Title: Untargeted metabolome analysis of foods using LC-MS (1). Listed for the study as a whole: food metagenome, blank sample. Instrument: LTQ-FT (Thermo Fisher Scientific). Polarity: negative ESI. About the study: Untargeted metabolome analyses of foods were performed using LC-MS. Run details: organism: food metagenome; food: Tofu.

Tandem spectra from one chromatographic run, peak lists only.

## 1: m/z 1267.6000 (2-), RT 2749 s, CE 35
<peaks>
471.4050:3
473.3789:4
541.5344:8
569.3665:4
587.4928:11
605.4279:8
673.5467:14
687.5055:3
719.4886:6
749.4266:15
763.4016:13
767.4312:16
835.5927:37
849.5844:9
881.4125:20
899.5161:7
907.4132:47
925.5096:100
943.6145:12
1007.6191:3
1025.6595:3
1042.8706:4
1043.5720:30
1061.7041:5
1087.5171:11
1105.5481:32
1205.6504:32
1249.5582:42
</peaks>

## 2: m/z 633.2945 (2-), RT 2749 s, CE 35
<peaks>
477.2749:2
486.4150:2
543.6450:2
552.5521:100
553.4462:6
589.2054:1
602.8578:2
610.5255:2
615.4255:3
616.3482:2
624.5049:1
749.5098:1
907.6143:2
908.6414:2
925.5599:4
926.6382:1
973.5161:9
974.5036:4
1087.6082:4
1088.5017:3
1105.5454:76
1106.5850:40
1107.5996:5
</peaks>

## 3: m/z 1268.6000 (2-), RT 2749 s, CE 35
<peaks>
587.1817:5
605.3925:4
673.5104:8
674.4214:3
719.4853:3
749.4298:8
750.5918:3
763.4426:8
835.5582:14
836.5224:3
881.4937:10
882.5721:4
907.3887:22
908.3806:10
925.4546:42
926.4609:21
943.6531:3
1043.5250:18
1044.5066:10
1087.6179:3
1105.6709:18
1106.5442:6
1205.5549:22
1206.5681:11
1223.3870:2
1249.4579:29
1250.6619:16
1995.3254:100
</peaks>

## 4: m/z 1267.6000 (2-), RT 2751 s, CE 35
<peaks>
455.3993:3
473.3559:4
541.3059:9
543.4752:2
585.6431:2
587.4764:17
673.5134:25
687.5981:2
719.4284:6
749.5349:20
763.4172:9
767.3233:6
835.4893:28
849.4846:5
881.5573:22
899.5179:6
907.4463:48
925.5901:100
943.4156:5
1043.5020:38
1061.4725:2
1087.5663:8
1105.5706:34
1106.7821:4
1205.6234:55
1223.7163:3
1249.4241:46
1251.0662:4
</peaks>

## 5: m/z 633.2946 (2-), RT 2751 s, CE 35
<peaks>
262.8078:1
477.3559:1
486.4036:1
521.5256:1
534.7979:2
543.4863:2
552.5218:100
553.4428:8
615.2780:3
616.3720:2
624.5176:1
907.4563:3
925.5009:3
973.6114:8
974.6039:5
1069.6975:1
1087.5084:5
1088.5735:3
1105.6068:67
1106.5601:37
1107.6083:8
</peaks>

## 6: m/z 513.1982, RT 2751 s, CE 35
<peaks>
201.1682:1
219.1727:5
231.1026:2
245.2141:1
249.1461:30
263.1104:4
267.1153:100
469.3060:2
495.2910:11
</peaks>

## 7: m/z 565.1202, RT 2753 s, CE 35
<peaks>
172.9667:5
179.0747:3
191.1227:2
192.9848:2
197.0359:7
261.1779:3
265.1772:3
271.1753:23
323.1901:2
327.1888:14
329.2104:6
330.1918:10
331.2401:4
339.3553:1
341.1245:3
359.0851:3
360.1191:6
361.3655:1
367.0483:29
371.0489:100
389.0999:6
503.0089:2
505.1863:2
518.6942:5
519.3620:1
521.1888:1
546.3533:2
547.0654:6
</peaks>

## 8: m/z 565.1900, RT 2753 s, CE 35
<peaks>
172.9832:6
178.9434:2
191.0910:1
193.0486:2
197.0846:6
261.1297:4
265.2435:2
271.0555:22
323.1303:2
327.1585:11
329.1527:8
330.1465:13
331.3306:2
339.2351:1
341.0859:3
349.1719:1
353.0107:1
359.0021:4
360.1080:10
361.1796:2
367.1183:29
371.0953:100
385.2544:1
389.0512:8
503.1462:1
505.1297:1
518.7997:3
546.9201:7
</peaks>

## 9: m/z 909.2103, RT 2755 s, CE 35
<peaks>
368.1600:34
490.5163:23
503.1507:47
537.6192:99
556.6941:19
582.2365:42
586.6287:20
596.5255:37
635.9885:64
639.2030:22
662.6449:31
670.6398:56
713.3411:29
716.4512:71
747.4277:100
763.0061:37
788.5359:40
848.3033:41
865.7123:18
872.4684:61
876.4044:73
888.1907:99
891.3176:42
</peaks>

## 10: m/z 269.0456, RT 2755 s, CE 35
<peaks>
106.9264:4
132.0682:3
132.9819:10
134.8890:3
157.0634:8
159.0422:8
169.1398:24
171.0038:3
173.1267:4
179.0686:4
180.0079:17
181.0850:80
183.0756:13
195.9985:17
196.9962:31
199.0336:19
201.0119:62
202.0789:7
212.0058:6
213.0863:20
222.9154:6
224.0309:38
225.0745:100
226.0012:3
227.0352:19
228.0188:5
239.9361:16
241.0282:55
</peaks>

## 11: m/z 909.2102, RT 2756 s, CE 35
<peaks>
347.3344:43
349.3107:38
368.3398:24
430.3726:21
570.4680:47
579.1918:30
604.5910:83
644.3979:100
667.1243:22
672.4725:36
717.3809:47
747.2486:17
751.1162:23
761.3383:24
794.3839:46
807.2456:12
823.0412:34
872.5147:26
879.3329:15
890.5906:13
891.3403:17
</peaks>

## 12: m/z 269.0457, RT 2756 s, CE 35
<peaks>
106.9368:4
133.0072:15
157.0912:8
157.8681:4
159.0348:12
169.0191:22
176.1158:4
180.1432:16
181.1496:62
182.0911:5
183.0100:20
195.1050:6
195.9948:27
197.0221:30
199.0377:17
200.9872:59
207.0625:3
209.9093:6
212.0746:6
213.0424:17
223.1442:7
224.0993:52
225.1318:100
225.9703:7
227.1763:22
240.0375:15
241.1459:43
241.9777:4
</peaks>

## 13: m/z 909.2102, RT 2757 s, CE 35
<peaks>
362.0673:10
368.0778:20
563.5080:18
585.4005:11
590.2887:13
638.4130:17
640.1986:30
652.6967:19
697.8082:40
712.2346:12
720.3552:25
729.4029:20
747.0648:45
748.4228:21
761.1365:24
763.1580:24
862.0177:68
866.2200:44
874.4853:24
875.2683:56
879.3214:35
879.9827:68
887.3449:13
888.1685:85
890.4312:17
891.6460:100
894.3345:14
</peaks>

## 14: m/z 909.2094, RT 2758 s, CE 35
<peaks>
347.2938:8
361.3926:34
582.7185:36
639.4291:21
762.3456:13
845.6824:14
891.3845:100
</peaks>

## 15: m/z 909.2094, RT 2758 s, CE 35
<peaks>
266.2955:10
269.2027:24
471.3585:17
523.2245:52
544.5052:12
548.6993:11
565.1619:17
568.9598:34
576.2708:25
585.0607:17
627.3694:12
638.5980:78
647.3214:10
654.1550:15
700.2254:31
747.3456:18
780.2657:13
791.6100:29
794.5281:24
822.4848:21
838.7336:21
865.4282:100
866.7213:31
867.6201:11
878.7250:19
885.7530:29
891.1203:13
892.4917:18
</peaks>

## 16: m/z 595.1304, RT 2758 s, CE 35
<peaks>
173.0105:5
191.0626:2
197.0735:7
205.0136:1
223.1051:6
265.1204:8
291.2769:4
327.1879:16
353.0703:4
371.0631:100
379.0212:1
389.0497:10
397.0419:52
415.2090:1
532.8411:2
576.8972:9
</peaks>

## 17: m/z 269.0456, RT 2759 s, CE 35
<peaks>
132.8852:7
134.9727:7
155.9407:3
157.0774:9
157.9107:4
159.0563:10
168.9983:14
176.1171:4
181.0728:77
182.8648:22
195.0582:4
196.0968:17
197.0946:37
198.0667:4
199.0517:17
201.1124:100
201.9807:8
210.0729:3
214.0162:3
222.9901:5
224.0593:55
225.0923:80
226.0544:13
227.0243:26
238.9089:8
240.0318:20
241.1395:66
266.9692:5
</peaks>

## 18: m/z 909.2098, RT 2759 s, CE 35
<peaks>
347.2198:26
362.2827:20
367.2019:18
368.7095:23
387.2859:15
477.2155:73
537.2081:60
548.0685:20
591.3154:29
638.2094:21
639.5438:85
640.2877:57
666.8923:30
694.3101:74
713.3703:43
747.1592:100
771.7289:15
780.5414:34
822.3231:33
843.4467:51
846.0556:26
852.0905:20
865.9708:93
866.6909:34
873.4041:49
880.4315:18
891.4030:15
892.3431:48
</peaks>

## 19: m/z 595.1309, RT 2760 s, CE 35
<peaks>
172.9669:4
191.0976:3
197.1583:6
223.1797:6
265.0876:3
291.1070:4
327.1206:14
353.0361:4
371.1571:100
379.2606:1
389.1846:9
397.0795:40
415.0945:1
532.9537:2
576.8918:4
</peaks>

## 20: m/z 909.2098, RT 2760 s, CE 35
<peaks>
348.1597:68
463.3951:13
574.2070:38
578.7224:79
705.3665:29
748.5270:90
853.0927:28
858.2029:100
866.5626:32
867.6417:22
</peaks>

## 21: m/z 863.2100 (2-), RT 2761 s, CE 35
<peaks>
268.9547:14
309.2233:32
388.2375:26
463.3210:23
638.9949:29
658.5073:39
664.3771:19
687.5457:16
700.7130:53
832.2219:16
844.4380:100
845.5193:86
1293.3287:52
1637.6794:8
</peaks>

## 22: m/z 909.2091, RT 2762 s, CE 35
<peaks>
402.4931:19
465.4978:14
503.2944:25
581.6738:42
655.2073:20
685.6468:21
747.4880:14
749.3270:10
795.5516:22
835.3935:27
872.0260:14
874.5732:21
888.9672:67
891.6564:44
892.8920:100
</peaks>

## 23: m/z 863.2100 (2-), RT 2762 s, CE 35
<peaks>
269.0833:88
387.4279:12
397.1848:27
430.3299:24
449.5966:22
593.4080:22
625.0359:82
701.1223:12
800.3796:67
801.6185:19
816.8815:18
826.5440:16
844.4662:100
845.3453:56
1061.8250:53
1697.0792:22
</peaks>

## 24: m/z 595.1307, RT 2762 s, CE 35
<peaks>
172.9875:2
191.0313:3
196.9647:8
223.0928:5
265.1444:5
268.9961:1
291.1483:5
327.0930:11
353.2972:2
371.0854:100
379.0267:3
389.0934:9
397.0966:47
536.4465:1
549.3972:2
551.2064:2
576.9114:5
</peaks>

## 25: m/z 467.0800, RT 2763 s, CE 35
<peaks>
269.0449:100
</peaks>

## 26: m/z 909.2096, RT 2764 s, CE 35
<peaks>
327.2240:41
469.0087:18
494.2766:86
522.1956:22
524.4406:12
589.6107:15
608.5218:42
661.9207:73
693.9484:75
695.0213:81
750.0866:14
771.7458:33
809.2401:96
835.9240:25
849.0519:51
850.7194:100
867.3021:28
881.0084:30
892.0064:27
893.4493:87
</peaks>

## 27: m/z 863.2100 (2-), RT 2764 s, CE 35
<peaks>
269.0424:100
297.3838:8
355.0759:11
403.0065:8
431.2446:23
609.5400:45
613.6251:16
646.7508:29
700.7820:48
701.4819:18
801.4550:12
844.6235:7
845.2367:45
951.6457:41
1291.4296:27
1293.8062:11
</peaks>

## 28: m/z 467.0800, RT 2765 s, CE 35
<peaks>
269.0933:100
</peaks>

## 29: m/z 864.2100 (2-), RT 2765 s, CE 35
<peaks>
242.0918:7
269.0874:100
270.0200:27
309.0044:3
364.2559:3
431.1100:17
473.4116:4
580.2039:3
595.2084:3
626.5234:12
627.4821:9
639.6123:3
640.3293:4
647.1534:66
647.9603:8
687.5102:5
700.5917:60
701.5818:11
702.2393:13
802.4871:3
804.4501:6
827.4451:4
828.2523:3
845.2894:12
1065.5845:3
1253.6434:12
1296.4515:12
1297.5621:2
</peaks>

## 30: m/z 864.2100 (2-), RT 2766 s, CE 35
<peaks>
268.9971:100
270.0961:23
346.2266:1
388.4031:1
429.9504:2
431.2675:35
432.3511:3
581.3895:2
593.3542:2
638.9960:3
640.3739:4
646.5380:8
647.3494:43
648.3348:1
654.6398:2
700.5844:46
701.5472:13
804.2063:1
807.4508:2
827.3831:4
841.5696:3
845.1842:6
846.5641:2
1522.2212:2
</peaks>

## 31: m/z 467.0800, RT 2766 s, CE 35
<peaks>
269.0831:100
448.3674:1
</peaks>

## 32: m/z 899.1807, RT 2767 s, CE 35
<peaks>
619.2580:14
629.4952:16
662.0952:100
682.9751:54
719.7390:24
854.9471:18
857.5191:95
859.1265:68
876.2554:12
880.7043:41
881.5095:18
882.8669:25
</peaks>

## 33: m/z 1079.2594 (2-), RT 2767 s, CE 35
<peaks>
755.0325:13
772.2189:3
841.4800:4
862.4655:4
916.5198:4
1034.3923:37
1035.6112:3
1798.6067:5
1894.2335:2
1924.7683:3
1949.8099:2
1956.4574:2
1975.3268:8
1982.8612:20
1986.0408:3
1999.9952:100
</peaks>

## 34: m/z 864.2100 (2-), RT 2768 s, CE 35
<peaks>
269.1380:100
270.1116:20
312.0432:3
315.2985:1
431.1561:13
432.1878:7
461.7671:1
540.0466:2
581.4092:1
614.3799:2
647.1712:42
648.1406:12
661.4227:2
700.6972:62
701.9235:20
748.3027:2
802.7708:4
828.5938:3
846.3765:14
1296.0492:2
1355.2097:5
</peaks>

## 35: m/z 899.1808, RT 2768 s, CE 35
<peaks>
431.2833:68
520.5713:100
579.4858:35
641.5867:13
700.3139:40
868.6694:17
</peaks>

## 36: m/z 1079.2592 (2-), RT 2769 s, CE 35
<peaks>
615.4622:31
647.2527:44
916.5194:100
957.9513:19
1048.8783:11
1061.5469:41
1789.3479:19
1914.2294:31
1919.0753:43
1938.1526:22
1999.1077:90
</peaks>

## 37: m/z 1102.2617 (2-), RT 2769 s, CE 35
<peaks>
538.2047:22
566.0807:19
895.7499:24
957.7241:20
976.3210:22
987.2834:33
1084.8772:83
1884.5232:100
1903.8381:22
1922.2009:66
1981.2629:17
1993.5745:49
</peaks>

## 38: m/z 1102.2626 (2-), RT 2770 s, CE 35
<peaks>
537.4382:7
730.3392:10
757.6069:2
1040.4346:9
1851.4041:9
1960.3673:5
1962.6505:8
1967.9518:7
1981.7706:5
1991.4329:15
1992.6624:9
1995.7472:12
1997.6917:100
1999.3949:3
</peaks>

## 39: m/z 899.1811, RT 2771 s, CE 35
<peaks>
338.1931:25
466.5305:37
628.6679:10
683.1777:17
880.3771:100
</peaks>

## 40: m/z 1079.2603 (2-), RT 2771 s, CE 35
<peaks>
353.3446:17
591.4166:35
735.2490:8
755.5635:51
774.5120:32
881.4979:24
915.7157:14
976.3708:18
1017.5015:9
1034.6472:81
1060.6172:45
1306.8381:23
1934.1593:8
1935.1058:15
1956.1970:20
1957.8439:29
1962.7416:11
1971.1896:7
1976.2343:30
1979.0623:8
1984.8020:13
1995.9197:100
1998.0101:18
</peaks>

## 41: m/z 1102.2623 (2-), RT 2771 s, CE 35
<peaks>
544.2488:32
601.4297:100
772.4620:50
813.3202:12
832.1475:13
933.3667:24
940.0601:29
941.3119:19
959.4742:21
998.4011:37
1062.6404:10
1084.4250:48
1876.2526:18
1878.1434:97
1915.4905:16
1924.8759:27
1938.0743:35
1941.6080:49
1959.4216:24
1971.4073:23
1979.8817:14
1985.6241:40
1987.1403:19
1988.5209:40
</peaks>

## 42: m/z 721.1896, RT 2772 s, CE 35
<peaks>
213.1417:26
245.0328:16
288.2684:49
288.8735:34
329.3319:14
335.2005:24
340.2060:19
348.0579:24
367.2559:21
441.2458:54
455.5256:47
461.0764:57
484.0392:38
494.9825:21
504.0762:46
547.1964:86
562.1393:37
625.2349:24
643.5437:43
660.3765:22
661.5493:31
675.2130:71
678.5712:32
683.9193:34
685.0615:17
689.3596:17
699.6415:100
701.8826:78
</peaks>

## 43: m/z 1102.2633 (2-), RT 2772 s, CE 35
<peaks>
717.4493:24
777.4017:35
829.3398:18
939.3514:22
986.6918:60
1058.3911:100
1084.7366:39
1813.2091:56
1839.2966:11
1858.6830:29
1880.9474:30
1917.8065:17
1936.8768:21
1948.1324:31
1975.0951:51
1999.3868:18
</peaks>

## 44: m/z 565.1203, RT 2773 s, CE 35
<peaks>
172.9808:7
191.0650:2
193.0235:3
197.0703:8
261.0864:2
265.1465:4
271.1985:3
323.1141:2
327.1376:13
341.1207:6
349.1411:1
367.1737:48
371.0508:100
385.2522:2
389.2303:8
397.0677:2
547.0343:5
</peaks>

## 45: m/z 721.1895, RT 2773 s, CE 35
<peaks>
203.1127:6
245.1119:100
255.1435:4
286.6920:6
289.0696:29
406.9612:5
451.1489:5
493.2549:4
496.8923:7
517.6770:6
520.1942:1
559.3763:5
563.1509:23
564.0287:2
573.3664:6
577.2237:18
593.4327:4
627.3912:9
632.5905:4
634.3797:2
640.9041:11
660.3385:6
675.4058:32
676.4372:5
677.6444:8
691.2520:10
702.3333:16
703.1548:27
</peaks>

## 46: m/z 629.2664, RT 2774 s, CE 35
<peaks>
583.3099:100
</peaks>

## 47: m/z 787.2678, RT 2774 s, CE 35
<peaks>
419.3367:2
461.1415:2
517.2479:2
625.2650:1
643.3289:100
685.2131:36
725.3920:12
769.4025:2
</peaks>

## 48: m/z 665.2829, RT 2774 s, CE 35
<peaks>
476.2353:2
508.2375:15
529.3433:1
573.3909:12
587.3711:1
588.3209:2
589.4306:1
605.3188:100
615.3557:9
629.3365:1
632.2574:2
633.3848:27
641.3966:2
647.2860:36
</peaks>

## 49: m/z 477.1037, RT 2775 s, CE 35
<peaks>
269.1073:33
431.1405:100
</peaks>

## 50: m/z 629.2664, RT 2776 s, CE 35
<peaks>
583.3215:100
</peaks>

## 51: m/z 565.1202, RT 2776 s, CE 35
<peaks>
173.0000:7
191.0114:1
193.1013:3
197.0491:6
261.1241:3
265.1897:5
271.1908:2
285.0662:1
323.1216:3
327.2156:12
329.9326:1
341.1636:7
359.0414:1
367.1411:56
371.0262:100
389.1473:8
397.1503:3
503.0419:1
535.0620:2
546.4506:1
547.0918:4
</peaks>
